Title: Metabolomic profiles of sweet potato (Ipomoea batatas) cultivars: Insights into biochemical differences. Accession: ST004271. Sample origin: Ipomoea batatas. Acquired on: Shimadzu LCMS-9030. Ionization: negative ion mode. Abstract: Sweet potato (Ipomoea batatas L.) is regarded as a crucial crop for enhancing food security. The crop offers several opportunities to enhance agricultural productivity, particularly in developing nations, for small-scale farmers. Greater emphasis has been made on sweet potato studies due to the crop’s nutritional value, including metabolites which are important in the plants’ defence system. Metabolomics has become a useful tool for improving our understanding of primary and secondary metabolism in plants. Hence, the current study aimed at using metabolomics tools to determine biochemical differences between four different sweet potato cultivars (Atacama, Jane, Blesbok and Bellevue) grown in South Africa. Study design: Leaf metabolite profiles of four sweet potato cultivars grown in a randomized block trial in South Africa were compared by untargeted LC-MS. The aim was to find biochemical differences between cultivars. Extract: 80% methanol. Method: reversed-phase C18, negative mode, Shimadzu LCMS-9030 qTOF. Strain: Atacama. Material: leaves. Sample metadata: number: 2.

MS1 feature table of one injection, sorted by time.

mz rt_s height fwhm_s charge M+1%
583.1316 431 1.1e3 7 - -
550.3150 431 9.6e2 3 - -
582.1483 431 2.9e3 5 - -
903.4807 431 1.0e3 3 - -
966.5881 431 3.1e3 5 1 55
584.2344 431 1.7e3 1 - -
584.1414 431 1.1e3 3 - -
881.4969 432 3.0e3 4 1 56
447.0322 432 1.7e3 2 - -
597.1809 432 1.1e3 3 - -
967.5921 432 1.7e3 4 - -
445.3778 432 1.2e3 4 - -
445.3562 432 1.1e3 2 - -
447.6390 432 2.7e3 2 - -
995.5662 432 2.3e3 8 1 46
445.5827 432 1.5e3 3 - -
647.2317 432 1.5e3 9 - -
506.3260 432 1.1e3 5 - -
379.1921 432 1.0e3 3 - -
449.4892 432 9.6e2 2 - -
857.4967 432 3.8e3 5 1 47
448.8231 432 3.1e3 12 - -
855.4823 432 3.0e3 5 1 53
931.5344 432 1.7e3 4 1 52
449.7570 432 1.0e3 2 - -
445.0939 432 1.0e3 4 - -
948.4258 433 1.3e3 11 1 80
920.5051 433 1.3e3 10 - -
578.1960 433 1.2e3 4 - -
997.4378 433 1.1e3 8 - -
451.0216 433 1.0e3 12 - -
953.5169 433 2.8e3 5 1 51
450.1033 433 1.8e3 13 - -
979.4425 433 1.5e3 9 1 46
450.0047 433 1.2e3 11 - -
450.5012 433 1.1e3 3 - -
449.7151 433 2.3e3 11 - -
449.7403 433 1.7e3 3 - -
449.5173 433 1.6e3 11 - -
446.9898 433 1.2e3 2 - -
583.1195 433 1.2e3 11 - -
984.4035 433 1.1e3 11 1 70
879.4782 433 1.0e3 6 - -
451.0540 433 1.0e3 12 - -
445.7164 433 9.9e2 2 - -
451.4841 433 9.9e2 10 - -
445.4486 433 1.8e3 2 - -
421.6922 433 1.7e3 1 - -
446.0387 433 1.2e3 2 - -
449.8618 433 1.1e3 10 - -
446.9132 433 1.0e3 1 - -
529.2350 434 3.7e3 12 - -
448.6458 434 3.6e3 10 2 66
449.6909 434 2.1e3 12 - -
446.8095 434 1.9e3 3 - -
576.1809 434 1.5e3 7 1 37
451.2566 434 1.4e3 13 - -
448.4881 434 1.3e3 8 - -
450.5905 434 1.2e3 12 - -
451.0823 434 9.7e2 13 - -
583.0869 434 1.9e3 1 - -
446.1901 434 1.8e3 2 - -
445.2985 434 1.7e3 2 - -
449.8311 434 1.3e3 11 - -
421.8807 434 1.3e3 2 - -
450.6171 434 1.2e3 12 - -
445.1114 434 1.1e3 2 - -
448.8574 434 2.9e3 12 - -
445.3955 434 1.8e3 1 1 47
447.0022 434 1.8e3 3 - -
446.1558 434 1.4e3 2 - -
447.0354 434 1.3e3 3 - -
445.6942 434 1.2e3 3 - -
449.9759 434 1.2e3 4 - -
450.5647 434 1.1e3 11 - -
893.4887 434 3.9e3 13 - -
448.6664 434 3.8e3 12 2 64
448.5909 434 3.5e3 12 2 68
567.2108 434 3.0e3 18 - -
449.0217 434 2.1e3 12 - -
963.3827 434 1.3e3 10 - -
449.9351 434 1.0e3 12 - -
449.6312 435 2.8e3 12 - -
448.9916 435 1.9e3 11 - -
445.6181 435 1.4e3 2 3 66
450.6438 435 1.1e3 12 - -
444.0978 435 1.2e3 2 - -
421.8562 435 1.9e3 4 - -
550.1816 435 2.3e3 12 - -
445.4998 435 1.6e3 1 - -
894.4941 435 1.2e3 14 - -
831.4821 435 1.2e3 6 - -
445.7571 435 1.0e3 2 - -
448.8875 436 2.4e3 11 - -
450.1713 436 1.4e3 10 2 69
379.1945 436 9.8e2 3 - -
449.5995 436 2.9e3 7 - -
450.1378 436 1.7e3 12 - -
445.4571 436 1.1e3 3 - -
582.1977 436 1.0e3 2 - -
546.2333 436 3.2e3 13 - -
446.8765 436 1.4e3 3 - -
450.5183 436 1.1e3 4 - -
447.1723 436 3.6e3 2 - -
449.6620 436 3.0e3 12 - -
448.9392 436 1.5e3 3 - -
253.2175 436 1.4e3 10 - -
422.0013 437 1.5e3 4 - -
964.4084 437 1.4e3 11 - -
450.0356 437 1.3e3 13 2 91
922.4105 437 1.1e3 7 - -
444.4996 437 1.0e3 2 - -
447.1327 437 3.2e3 2 - -
695.3225 437 2.1e3 9 - -
184.9793 437 1.8e3 7 - -
449.5440 437 1.6e3 10 - -
445.5242 437 1.2e3 4 - -
449.8048 437 1.2e3 12 - -
445.1708 437 1.2e3 1 - -
446.2018 437 1.0e3 2 - -
445.0630 437 1.3e3 2 - -
449.7576 437 1.1e3 2 - -
613.0940 437 9.7e2 9 1 52
991.4092 437 1.5e3 4 1 51
153.8685 437 1.4e3 9 - -
445.5849 437 1.3e3 2 - -
570.1549 437 1.3e3 4 - -
578.1996 437 1.2e3 2 - -
582.0793 438 3.4e3 9 - -
615.1663 438 2.6e3 11 - -
422.0463 438 1.7e3 1 - -
990.4373 438 1.5e3 8 - -
445.3711 438 1.4e3 3 - -
581.1790 438 1.4e3 2 - -
530.2393 438 1.1e3 13 - -
978.4369 438 2.2e3 9 - -
985.4823 438 2.1e3 13 1 60
445.5966 438 9.8e2 1 - -
449.7442 438 2.0e3 3 - -
952.4215 438 1.7e3 9 1 77
184.9827 438 1.5e3 2 - -
446.5951 438 1.4e3 2 - -
449.7787 438 1.3e3 11 - -
445.6404 438 1.3e3 2 - -
867.4745 438 9.9e2 5 - -
609.0987 438 2.3e3 11 - -
589.1834 438 2.3e3 14 - -
564.1635 438 1.9e3 12 - -
519.1680 438 1.6e3 12 - -
422.4606 438 1.5e3 16 - -
448.9631 438 1.4e3 10 - -
448.5659 438 2.5e3 12 - -
425.2701 438 2.0e3 6 - -
399.1171 438 1.8e3 6 - -
449.5669 438 1.6e3 11 - -
447.0884 438 1.6e3 2 - -
808.4020 438 1.5e3 5 1 70
653.3031 438 1.4e3 6 1 47
964.4188 438 1.3e3 2 - -
446.0160 438 1.1e3 2 - -
546.1780 439 2.2e3 10 - -
587.1709 439 2.1e3 18 - -
450.0686 439 1.7e3 13 - -
421.5947 439 1.3e3 10 - -
423.5720 439 1.3e3 8 - -
445.1368 439 1.2e3 2 - -
421.5378 439 1.1e3 5 - -
592.1763 439 3.2e3 15 - -
504.1596 439 3.0e3 8 - -
447.6387 439 2.3e3 5 - -
968.6018 439 1.2e3 7 - -
639.3690 439 2.6e3 6 - -
531.1780 439 2.3e3 8 1 35
421.7471 439 2.1e3 2 - -
577.2104 439 1.0e3 14 - -
505.2110 439 4.0e3 13 1 32
595.1841 439 2.0e3 16 - -
341.2000 439 1.8e3 10 - -
438.0602 439 1.4e3 7 - -
446.9109 439 1.3e3 2 - -
155.8654 439 1.0e3 12 - -
449.1193 440 3.1e3 11 - -
445.1274 440 1.5e3 2 - -
617.1664 440 1.3e3 11 - -
422.6328 440 1.6e3 12 - -
449.7575 440 1.6e3 3 - -
184.9822 440 1.4e3 5 - -
445.4363 440 1.1e3 4 - -
379.1469 440 9.7e2 7 - -
465.1542 440 9.6e2 7 - -
551.1780 440 1.4e3 6 - -
923.5177 440 9.9e2 7 - -
616.1687 441 1.0e3 10 - -
447.1615 441 3.6e3 3 - -
464.1520 441 2.5e3 10 - -
883.5130 441 1.6e3 5 1 50
440.0572 441 1.4e3 6 - -
423.0480 441 1.4e3 13 - -
585.1177 441 1.1e3 5 - -
568.2142 441 9.8e2 18 - -
